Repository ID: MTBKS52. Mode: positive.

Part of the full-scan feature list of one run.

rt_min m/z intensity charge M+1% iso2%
1.41 335.966 1.9e1 - - -
1.41 118.092 7.1e0 - - -
1.42 419.974 3.4e1 - - -
1.42 286.977 1.2e1 - - -
1.45 382.080 2.4e1 - - -
1.45 288.975 9.0e0 - - -
1.46 383.078 1.9e1 - - -
1.46 158.968 1.8e1 - - -
1.46 613.146 9.2e0 - - -
1.47 308.097 1.6e1 - - -
1.48 127.045 1.4e1 - - -
1.49 427.024 1.2e1 - - -
1.49 185.951 8.4e0 - - -
1.50 113.025 4.3e1 - - -
1.50 261.071 7.1e0 - - -
1.51 450.994 3.7e1 - - -
1.51 141.021 3.0e1 - - -
1.51 307.087 2.5e1 - - -
1.51 187.029 2.0e1 - - -
1.51 123.014 1.1e1 - - -
1.51 143.039 3.7e1 - - -
1.51 405.991 3.5e1 - - -
1.51 155.004 1.1e1 - - -
1.52 125.027 2.6e1 - - -
1.52 322.006 1.6e1 - - -
1.53 264.979 8.1e0 - - -
1.54 215.022 1.8e1 - - -
1.54 407.035 1.5e1 - - -
1.55 230.993 4.5e1 - - -
1.55 147.032 2.8e1 - - -
1.55 321.999 1.9e1 - - -
1.55 193.035 1.0e1 - - -
1.56 111.014 4.2e1 - - -
1.56 440.990 4.2e1 - - -
1.56 439.993 3.1e1 - - -
1.56 589.075 3.0e1 - - -
1.56 102.097 2.0e1 - - -
1.56 365.994 1.9e1 - - -
1.56 485.025 8.5e0 - - -
1.56 116.071 8.1e0 - - -
1.56 201.961 2.5e1 - - -
1.56 248.038 2.0e1 - - -
1.58 134.049 9.1e0 - - -
1.58 145.051 7.1e0 - - -
1.59 166.085 7.8e0 - - -
1.61 130.969 1.5e1 - - -
1.61 135.944 6.1e0 - - -
1.62 365.122 8.1e0 - - -
1.62 112.960 6.1e0 - - -
1.63 229.159 3.5e1 - - -
1.64 131.053 7.1e0 - - -
1.64 102.055 7.0e0 - - -
1.65 155.007 2.7e1 - - -
1.65 189.041 1.0e1 - - -
1.65 117.945 6.7e0 - - -
1.65 524.193 6.1e0 - - -
1.66 128.955 1.7e1 - - -
1.66 175.111 8.1e0 - - -
1.67 361.963 9.9e0 - - -
1.67 153.045 8.1e0 - - -
1.67 215.973 7.1e0 - - -
1.68 115.042 1.2e1 - - -
1.68 673.189 1.1e1 - - -
1.68 135.947 7.1e0 - - -
1.68 335.951 6.1e0 - - -
1.70 276.002 1.5e1 - - -
1.70 118.940 7.9e0 - - -
1.72 156.975 6.9e0 - - -
1.75 264.025 7.1e0 - - -
1.76 147.046 2.2e1 - - -
1.76 143.968 1.6e1 - - -
1.78 524.203 2.4e1 - - -
1.79 121.068 4.8e1 - - -
1.79 143.034 1.4e1 - - -
1.79 102.056 6.1e0 - - -
1.80 696.079 4.7e1 - - -
1.80 130.973 2.0e1 - - -
1.80 183.088 8.1e0 - - -
1.84 102.094 2.2e1 - - -
1.85 128.955 2.7e1 - - -
1.85 142.969 8.6e0 - - -
1.86 205.035 4.3e1 - - -
1.87 381.086 2.8e1 - - -
1.87 179.061 7.1e0 - - -
1.88 229.159 4.9e1 - - -
1.88 119.053 3.1e1 - - -
1.88 667.084 3.0e1 - - -
1.88 275.571 3.0e1 - - -
1.88 205.121 1.6e1 - - -
1.88 148.062 1.4e1 - - -
1.88 393.989 7.1e0 - - -
1.88 281.064 6.5e0 - - -
1.89 290.987 3.9e1 - - -
1.89 409.093 3.4e1 - - -
1.89 350.032 1.5e1 - - -
1.89 215.980 1.4e1 - - -
1.89 485.135 3.6e1 - - -
1.90 217.958 3.7e1 - - -
1.90 159.033 3.2e1 - - -
1.90 115.973 7.1e0 - - -
1.91 113.969 4.4e1 - - -
1.91 230.164 1.1e1 - - -
1.91 107.076 9.1e0 - - -
1.92 142.053 3.1e1 - - -
1.93 158.968 3.1e1 - - -
1.93 128.960 2.2e1 - - -
1.93 145.018 1.4e1 - - -
1.94 241.159 4.1e1 1 27 -
1.95 133.110 3.3e1 - - -
1.95 260.169 2.9e1 - - -
1.95 449.216 1.2e1 - - -
1.95 643.179 9.1e0 - - -
1.96 614.152 9.3e0 - - -
1.97 139.025 9.0e0 - - -
1.99 247.133 2.6e1 - - -
1.99 111.021 1.3e1 - - -
1.99 588.117 1.2e1 - - -
2.00 130.056 1.6e1 - - -
2.00 411.023 1.6e1 - - -
2.00 229.158 3.2e1 - - -
2.01 113.966 3.5e1 - - -
2.01 155.008 2.7e1 - - -
2.01 130.972 2.1e1 - - -
2.01 100.511 7.1e0 - - -
2.02 307.080 3.2e1 - - -
2.03 485.115 6.6e0 - - -
2.03 364.084 6.1e0 - - -
2.04 258.151 2.1e1 - - -
2.04 107.075 8.1e0 - - -
2.04 127.035 6.1e0 - - -
2.05 116.074 3.2e1 - - -
2.06 186.083 1.8e1 - - -
2.07 140.989 7.1e0 - - -
2.08 102.095 2.0e1 - - -
2.09 136.066 1.0e1 - - -
2.09 115.970 9.1e0 - - -
2.10 128.956 2.7e1 - - -
2.10 348.083 1.5e1 - - -
2.11 158.963 4.4e1 - - -
2.11 111.027 1.5e1 - - -
2.11 193.934 6.1e0 - - -
2.12 155.009 2.8e1 - - -
2.12 184.063 2.5e1 - - -
2.14 112.019 6.1e0 - - -
2.16 145.935 8.1e0 - - -
2.16 104.109 7.1e0 - - -
2.18 158.967 4.7e1 - - -
2.18 186.958 1.8e1 - - -
2.19 203.084 2.0e1 - - -
2.19 145.049 1.0e1 - - -
2.20 120.083 6.1e0 - - -
2.21 112.958 9.1e0 - - -
2.22 128.959 3.2e1 - - -
2.22 115.967 1.2e1 - - -
2.22 102.095 2.4e1 - - -
2.22 152.067 9.1e0 - - -
2.23 150.056 1.6e1 - - -
2.25 145.060 1.0e1 - - -
2.26 185.991 1.9e1 - - -
2.26 130.052 8.1e0 - - -
2.26 139.963 7.1e0 - - -
2.29 130.969 3.5e1 - - -
2.29 128.954 3.0e1 - - -
2.29 166.092 1.1e1 - - -
2.29 182.967 1.1e1 - - -
2.29 156.018 7.6e0 - - -
2.30 538.133 3.8e1 - - -
2.30 130.060 9.4e0 - - -
2.31 112.020 8.1e0 - - -
2.31 112.961 6.1e0 - - -
2.32 107.073 6.1e0 - - -
2.33 145.937 1.2e1 - - -
2.34 100.512 8.1e0 - - -
2.36 283.138 2.1e1 - - -
2.37 241.889 9.1e0 - - -
2.38 102.091 2.0e1 - - -
2.39 111.021 2.4e1 - - -
2.40 185.988 1.9e1 - - -
2.43 321.105 2.9e1 - - -
2.43 158.008 1.2e1 - - -
2.44 155.007 3.6e1 - - -
2.44 121.093 2.2e1 - - -
2.44 179.053 1.6e1 - - -
2.44 130.973 3.0e1 - - -
2.44 182.959 8.8e0 - - -
2.45 117.959 7.1e0 - - -
2.45 107.074 6.6e0 - - -
2.46 141.000 7.1e0 - - -
2.47 110.021 1.1e1 - - -
2.48 155.003 3.3e1 - - -
2.49 112.016 9.0e0 - - -
2.49 171.150 8.1e0 - - -
2.49 184.988 6.3e0 - - -
2.50 107.052 1.3e1 - - -
2.54 111.973 6.1e0 - - -
2.55 143.965 1.4e1 - - -
2.55 139.963 8.5e0 - - -
2.55 131.052 4.5e1 - - -
2.55 149.066 3.3e1 - - -
2.57 117.943 6.5e0 - - -
